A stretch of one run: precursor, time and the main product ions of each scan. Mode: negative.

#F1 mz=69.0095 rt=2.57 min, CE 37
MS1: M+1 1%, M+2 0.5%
69.0094:100

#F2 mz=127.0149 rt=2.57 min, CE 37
126.9051:100 127.0490:1

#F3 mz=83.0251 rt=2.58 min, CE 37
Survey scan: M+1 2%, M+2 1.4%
83.0252:100

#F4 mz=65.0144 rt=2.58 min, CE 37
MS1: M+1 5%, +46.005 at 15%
64.0067:5 64.9597:1 65.0145:100 65.0678:1

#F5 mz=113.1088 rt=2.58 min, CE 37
68.9958:100 84.9906:97 91.1066:23 107.0385:24

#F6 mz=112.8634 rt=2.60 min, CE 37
68.9958:100 72.3477:12 72.3512:15 73.4910:15 74.2455:13 78.5986:15 81.9889:13 82.4016:14 84.9907:76 99.2713:15 107.5356:15

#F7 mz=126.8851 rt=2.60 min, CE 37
126.9051:100 127.0515:1

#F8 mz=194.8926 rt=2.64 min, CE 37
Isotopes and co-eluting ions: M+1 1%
126.9051:100 194.8928:4

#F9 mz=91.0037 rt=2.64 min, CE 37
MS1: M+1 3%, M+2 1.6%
69.8028:75 72.5448:100

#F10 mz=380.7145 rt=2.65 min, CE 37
126.9050:100 380.7144:11

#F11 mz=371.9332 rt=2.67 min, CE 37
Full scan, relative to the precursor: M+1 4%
126.9051:100

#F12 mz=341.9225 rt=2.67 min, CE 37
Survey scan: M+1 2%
126.9051:100

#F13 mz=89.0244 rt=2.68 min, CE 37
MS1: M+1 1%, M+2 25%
54.7662:8 72.0716:18 80.8357:10 89.0245:100

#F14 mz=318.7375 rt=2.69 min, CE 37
75.0378:4 112.9857:6 126.9051:26 318.7376:100

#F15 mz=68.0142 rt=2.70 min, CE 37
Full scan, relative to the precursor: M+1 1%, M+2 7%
50.0033:80 65.9985:2 68.0142:100

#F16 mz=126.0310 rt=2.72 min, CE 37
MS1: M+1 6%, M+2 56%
58.6487:21 72.2247:55 100.1782:20 126.0310:100

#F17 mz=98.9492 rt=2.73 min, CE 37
82.9542:4 98.9490:100

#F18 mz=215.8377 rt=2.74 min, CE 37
71.0286:5 71.0325:5 126.9050:53 215.8378:100

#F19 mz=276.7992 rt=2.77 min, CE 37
126.9050:100 276.7993:93

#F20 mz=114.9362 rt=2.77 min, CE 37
71.9168:6 71.9204:6 73.0406:21 93.9193:4 109.0747:3 114.9364:100

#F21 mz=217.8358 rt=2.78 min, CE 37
53.6928:3 62.6291:4 101.2250:4 126.9048:48 217.8360:100

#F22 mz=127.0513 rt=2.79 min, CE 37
126.9053:100

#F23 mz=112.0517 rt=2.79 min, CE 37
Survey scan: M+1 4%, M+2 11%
51.5875:7 70.1363:8 75.2024:7 99.0774:8 112.0517:100

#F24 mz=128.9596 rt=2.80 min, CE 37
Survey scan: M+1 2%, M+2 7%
50.6746:40 50.6804:41 71.6412:100 83.3100:41 97.3887:60

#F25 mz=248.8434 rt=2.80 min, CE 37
98.9492:38 112.9858:100 126.9050:3 248.8433:8

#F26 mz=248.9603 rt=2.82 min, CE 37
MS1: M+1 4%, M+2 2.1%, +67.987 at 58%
98.9491:46 112.9857:100 126.9052:5

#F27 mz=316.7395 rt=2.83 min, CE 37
112.9855:100 126.9050:12 180.9734:5 316.7395:45

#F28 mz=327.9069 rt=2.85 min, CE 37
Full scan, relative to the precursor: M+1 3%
126.9052:100

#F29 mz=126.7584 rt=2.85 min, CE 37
126.9051:100

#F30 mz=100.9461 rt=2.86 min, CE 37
57.0344:1 84.9513:6 100.9462:100

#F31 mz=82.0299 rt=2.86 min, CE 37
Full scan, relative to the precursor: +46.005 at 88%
54.8295:21 62.7090:28 72.7669:32 79.2948:26 82.0300:100

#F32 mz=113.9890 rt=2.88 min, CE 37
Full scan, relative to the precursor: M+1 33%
52.1670:22 58.4957:21 64.2060:24 67.2007:23 70.9396:100 70.9438:76 74.5405:25 97.3896:28

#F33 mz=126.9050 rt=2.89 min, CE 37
126.9051:100

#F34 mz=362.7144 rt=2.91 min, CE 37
66.2049:5 70.5996:34 70.6039:15 72.2998:5 126.9052:100 246.6738:5 303.2235:6 362.7144:100

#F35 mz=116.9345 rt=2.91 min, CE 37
73.0295:58 90.0097:41 116.9348:100

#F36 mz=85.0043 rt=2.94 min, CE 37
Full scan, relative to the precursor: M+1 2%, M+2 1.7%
57.9933:7 71.3493:3 85.0043:100

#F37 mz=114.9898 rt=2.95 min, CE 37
54.1299:16 71.8188:18 72.6801:20 73.0406:100

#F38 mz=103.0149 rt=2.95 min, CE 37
59.0137:100 78.0656:4

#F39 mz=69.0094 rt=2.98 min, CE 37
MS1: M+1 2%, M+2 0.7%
51.0067:5 56.1428:2 60.9478:2 69.0094:100

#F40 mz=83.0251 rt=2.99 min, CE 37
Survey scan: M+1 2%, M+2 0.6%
56.6347:1 69.3951:1 72.3506:2 83.0251:100

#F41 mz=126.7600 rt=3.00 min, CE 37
126.9051:100

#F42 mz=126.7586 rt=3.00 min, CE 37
126.9052:100

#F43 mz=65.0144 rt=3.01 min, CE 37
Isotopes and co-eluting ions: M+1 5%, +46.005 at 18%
64.0066:6 65.0145:100

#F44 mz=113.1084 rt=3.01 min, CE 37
53.2114:9 67.4533:7 67.4577:8 68.9958:100 71.6254:9 71.6289:19 75.8982:8 84.9907:38 99.3746:8

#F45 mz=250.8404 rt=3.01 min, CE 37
59.9665:7 100.9461:100 126.9049:7 250.8407:14

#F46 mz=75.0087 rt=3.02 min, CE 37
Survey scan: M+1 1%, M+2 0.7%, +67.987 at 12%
72.9932:8 75.0087:100

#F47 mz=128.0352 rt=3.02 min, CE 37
54.4103:15 71.4963:13 71.9886:16 72.6376:23 74.1796:15 74.3384:14 84.3159:13 94.0910:17 116.7281:13 128.0352:100

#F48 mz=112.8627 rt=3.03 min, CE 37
56.0181:7 68.9958:100 84.9907:32 93.0218:8

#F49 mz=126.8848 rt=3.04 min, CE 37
126.9050:100

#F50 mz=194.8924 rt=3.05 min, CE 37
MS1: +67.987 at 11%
126.9051:100 194.8925:4

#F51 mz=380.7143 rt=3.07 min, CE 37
126.9050:100 380.7147:12

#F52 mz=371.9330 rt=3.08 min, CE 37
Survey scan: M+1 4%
126.9051:100

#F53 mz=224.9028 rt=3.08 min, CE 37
53.0182:3 70.4998:38 97.3896:8 100.7271:3 126.9052:100 153.2009:4

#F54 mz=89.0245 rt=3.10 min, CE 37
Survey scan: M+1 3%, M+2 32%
71.1067:54 89.0245:100

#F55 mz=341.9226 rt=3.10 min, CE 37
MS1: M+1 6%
126.9051:100 235.7859:2

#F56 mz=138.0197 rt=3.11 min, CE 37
52.3922:3 62.1783:4 67.7765:3 90.7005:4 92.2529:3 108.0217:52 138.0197:100

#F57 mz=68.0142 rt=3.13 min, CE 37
50.0033:91 65.9985:3 68.0143:100

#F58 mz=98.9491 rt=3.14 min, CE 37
82.9542:4 98.9491:100

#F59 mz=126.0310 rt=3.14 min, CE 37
55.0297:19 69.4715:20 72.2238:29 102.5038:22 126.0310:100

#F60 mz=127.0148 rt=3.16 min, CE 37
126.9051:100

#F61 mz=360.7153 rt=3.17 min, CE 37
72.0906:7 79.0022:8 126.9053:69 310.1928:7 360.7151:100

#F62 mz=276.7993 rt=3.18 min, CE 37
126.9050:100 276.7993:71

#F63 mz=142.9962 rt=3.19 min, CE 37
65.0986:6 75.0088:100 116.0256:30 120.9464:6 132.0641:5

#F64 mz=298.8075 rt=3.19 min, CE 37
56.2458:53 66.6103:58 67.0311:49 71.6658:60 71.8799:56 75.2748:54 126.9055:100 294.4256:55

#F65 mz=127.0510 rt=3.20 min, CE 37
126.9050:100

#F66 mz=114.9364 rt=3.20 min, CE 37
71.9699:5 73.0406:11 82.8835:6 114.9364:100

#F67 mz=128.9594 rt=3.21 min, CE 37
72.6581:100 84.6837:70 92.7057:92 93.0687:73 94.2935:81 95.0910:71 97.6314:78

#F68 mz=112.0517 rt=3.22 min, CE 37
62.8311:7 73.1619:7 75.2810:8 77.2789:6 77.5859:8 81.6733:7 103.9140:7 112.0519:100

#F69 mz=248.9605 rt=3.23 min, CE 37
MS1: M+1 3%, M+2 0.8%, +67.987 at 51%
98.9491:89 112.9857:100 126.9047:10

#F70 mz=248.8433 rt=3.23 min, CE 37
98.9491:100 112.9857:91 126.9052:12 248.8435:14

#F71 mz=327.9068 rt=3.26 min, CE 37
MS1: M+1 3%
126.9050:100

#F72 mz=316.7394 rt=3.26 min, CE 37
112.9857:100 126.9050:24 180.9729:4 316.7395:74

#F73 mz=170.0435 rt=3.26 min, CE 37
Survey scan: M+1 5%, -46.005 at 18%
53.9211:2 97.9829:3 102.0560:100 116.0255:3 170.0469:6

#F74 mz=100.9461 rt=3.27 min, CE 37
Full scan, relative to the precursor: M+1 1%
57.0345:2 71.2233:1 84.9515:4 100.9462:100

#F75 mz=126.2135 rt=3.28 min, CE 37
50.5663:31 58.4084:28 76.8201:27 126.2171:100

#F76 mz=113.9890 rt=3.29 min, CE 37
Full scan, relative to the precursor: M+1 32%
50.8337:66 56.9860:74 71.6955:66 72.7656:100 102.8890:62

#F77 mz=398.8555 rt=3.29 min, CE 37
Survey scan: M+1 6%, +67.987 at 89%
108.9243:3 126.9052:100 194.8928:59 203.9534:3 262.8788:3 311.2520:4 314.9047:3 314.9404:3 385.2269:3

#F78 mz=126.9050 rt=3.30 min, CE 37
126.9051:100

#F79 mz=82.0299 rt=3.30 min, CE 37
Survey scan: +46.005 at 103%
67.6038:21 78.6062:20 82.0298:100

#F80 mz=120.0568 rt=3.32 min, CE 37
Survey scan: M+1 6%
65.0144:4 71.9212:15 73.0419:4 120.0567:100

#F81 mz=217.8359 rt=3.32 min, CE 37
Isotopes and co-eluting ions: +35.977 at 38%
52.6571:5 60.7483:5 81.2437:5 113.5473:5 126.9052:51 214.5934:5 217.8363:100

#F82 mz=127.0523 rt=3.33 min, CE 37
126.9051:100

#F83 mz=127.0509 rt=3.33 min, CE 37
126.9051:100 127.0483:1

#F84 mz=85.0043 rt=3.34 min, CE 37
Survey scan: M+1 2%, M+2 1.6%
57.9933:7 85.0044:100

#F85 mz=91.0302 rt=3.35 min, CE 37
54.0186:6 62.7839:6 68.0780:5 72.7281:11 74.7865:6 76.1145:6 87.4750:6 91.0301:100

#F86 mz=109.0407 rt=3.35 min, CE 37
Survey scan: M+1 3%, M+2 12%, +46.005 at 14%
67.0301:100 96.5386:13 105.1541:13 109.0409:22

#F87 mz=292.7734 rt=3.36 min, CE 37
53.4853:2 72.3396:4 73.3054:2 126.9051:100 127.9056:2 141.6853:2 292.7741:31

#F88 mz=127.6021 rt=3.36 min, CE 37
63.9545:95 64.0635:100

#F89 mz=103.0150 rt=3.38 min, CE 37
59.0137:100 77.0826:4

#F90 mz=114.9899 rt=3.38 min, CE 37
60.9923:43 61.9396:37 73.0408:100 83.8757:42

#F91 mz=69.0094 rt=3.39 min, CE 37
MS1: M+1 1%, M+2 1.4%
51.0066:4 69.0094:100

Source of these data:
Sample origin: Mus musculus
MS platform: Thermo Q Exactive Plus Orbitrap
Study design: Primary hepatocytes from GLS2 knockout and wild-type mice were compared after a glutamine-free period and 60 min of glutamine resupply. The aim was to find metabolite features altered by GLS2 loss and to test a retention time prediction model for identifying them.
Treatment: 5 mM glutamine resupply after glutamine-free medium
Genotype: GLS2 knockout
Time: 60 min after glutamine
Material: primary hepatocytes
This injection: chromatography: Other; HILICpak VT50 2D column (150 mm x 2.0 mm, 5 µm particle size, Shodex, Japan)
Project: GLS2KO vs WT mouse hepatocytes
Accession: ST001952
